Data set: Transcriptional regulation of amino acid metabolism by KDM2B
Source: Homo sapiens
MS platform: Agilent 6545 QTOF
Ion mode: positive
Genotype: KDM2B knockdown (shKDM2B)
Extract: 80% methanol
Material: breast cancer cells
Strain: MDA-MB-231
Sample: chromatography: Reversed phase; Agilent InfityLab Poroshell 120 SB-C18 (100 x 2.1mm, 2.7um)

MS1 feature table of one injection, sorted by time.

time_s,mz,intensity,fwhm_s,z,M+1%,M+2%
978,459.393,1.4e5,4,-,-,-
979,253.216,1.4e6,5,1,18,-
979,160.005,7.1e5,386,-,-,-
979,317.287,1.9e5,5,-,-,-
979,264.253,1.5e5,4,-,-,-
980,287.222,9.8e5,4,-,-,-
980,111.117,6.6e5,4,-,-,-
980,369.124,3.9e5,4,1,21,-
980,227.200,2.3e5,11,-,-,-
980,247.227,2.0e5,4,-,-,-
980,309.203,1.5e5,5,-,-,-
980,356.316,1.4e5,5,-,-,-
981,468.308,2.1e5,4,1,31,-
981,340.284,1.5e5,4,-,-,-
981,374.290,1.4e5,9,-,-,-
981,127.073,2.1e5,105,-,-,-
981,362.289,1.7e5,6,-,-,-
982,293.174,1.4e5,6,-,-,-
983,145.990,1.4e5,50,-,-,-
983,307.190,3.2e5,15,-,-,-
983,308.279,2.1e5,5,-,-,-
983,348.274,1.4e5,6,-,-,-
984,214.216,8.9e5,4,1,12,-
984,235.168,2.5e5,6,-,-,-
984,241.215,2.4e5,4,-,-,-
985,310.201,3.3e5,38,-,-,-
985,276.216,3.1e5,4,-,-,-
985,356.279,1.6e5,6,-,-,-
986,290.159,1.4e5,13,-,-,-
987,255.231,1.2e6,5,-,-,-
987,352.306,4.0e5,5,-,-,-
987,309.326,2.5e5,4,-,-,-
988,258.242,7.0e5,6,1,21,-
988,267.242,4.1e5,3,1,16,-
988,403.233,3.5e5,4,-,-,-
989,141.958,1.1e6,282,-,-,-
989,297.242,8.8e5,7,-,-,-
989,127.979,7.2e5,505,-,-,-
989,384.347,5.2e5,15,1,35,-
989,330.263,5.0e5,4,-,-,-
989,314.268,4.8e5,5,-,-,-
989,295.226,3.9e5,11,-,-,-
989,311.258,3.6e5,5,-,-,-
989,334.309,2.1e5,9,-,-,-
989,342.299,1.8e5,5,-,-,-
989,400.305,1.6e5,6,-,-,-
990,235.205,8.6e5,4,1,19,-
990,440.410,7.0e5,2,-,-,-
990,396.332,7.0e5,4,1,28,-
990,154.955,6.2e5,230,-,-,-
990,293.208,3.3e5,4,-,-,-
990,359.315,2.6e5,13,-,-,-
990,298.274,2.1e5,4,-,-,-
990,358.294,2.1e5,5,-,-,-
990,301.237,1.7e5,4,-,-,-
990,217.195,1.4e5,3,-,-,-
990,341.305,1.3e5,13,-,-,-
991,257.210,4.7e5,4,-,-,-
991,485.123,3.4e5,4,1,33,-
991,239.200,2.8e5,12,-,-,-
991,114.091,2.5e5,36,-,-,-
992,302.269,7.2e5,6,1,22,-
992,440.357,6.7e5,4,-,-,-
992,330.299,3.4e5,4,-,-,-
992,344.316,2.9e5,5,1,28,-
992,221.190,2.4e5,20,-,-,-
992,256.227,2.3e5,6,-,-,-
992,315.252,1.5e5,4,-,-,-
992,197.153,1.4e5,13,-,-,-
992,225.184,1.3e5,4,-,-,-
992,263.236,5.2e5,4,1,22,-
992,372.347,4.6e5,4,1,24,-
992,321.239,2.0e5,5,-,-,-
992,320.242,2.0e5,4,-,-,-
992,310.914,1.7e5,115,-,-,-
992,618.399,1.6e5,4,-,-,-
993,410.326,2.5e5,4,-,-,-
994,484.384,5.3e5,5,1,24,-
994,156.953,2.0e5,213,-,-,-
995,358.368,3.3e5,4,-,-,-
995,237.220,2.5e5,5,-,-,-
996,290.268,4.6e5,5,-,-,-
996,528.410,4.3e5,5,1,27,-
996,468.309,2.2e5,4,1,36,-
996,339.206,2.0e5,4,-,-,-
996,273.242,1.9e5,3,-,-,-
996,121.101,1.5e5,87,-,-,-
997,408.308,1.9e5,9,-,-,-
997,208.169,1.4e5,9,-,-,-
997,487.153,1.4e5,5,-,-,-
997,242.211,8.8e5,15,-,-,-
997,505.144,5.9e5,6,1,38,-
997,325.320,3.9e5,4,-,-,-
997,386.325,3.3e5,12,-,-,-
997,572.436,3.1e5,5,1,33,-
997,181.158,1.9e5,11,-,-,-
997,152.008,1.7e5,175,-,-,-
997,437.373,1.6e5,4,-,-,-
997,213.185,1.5e5,27,-,-,-
997,333.334,1.5e5,99,-,-,-
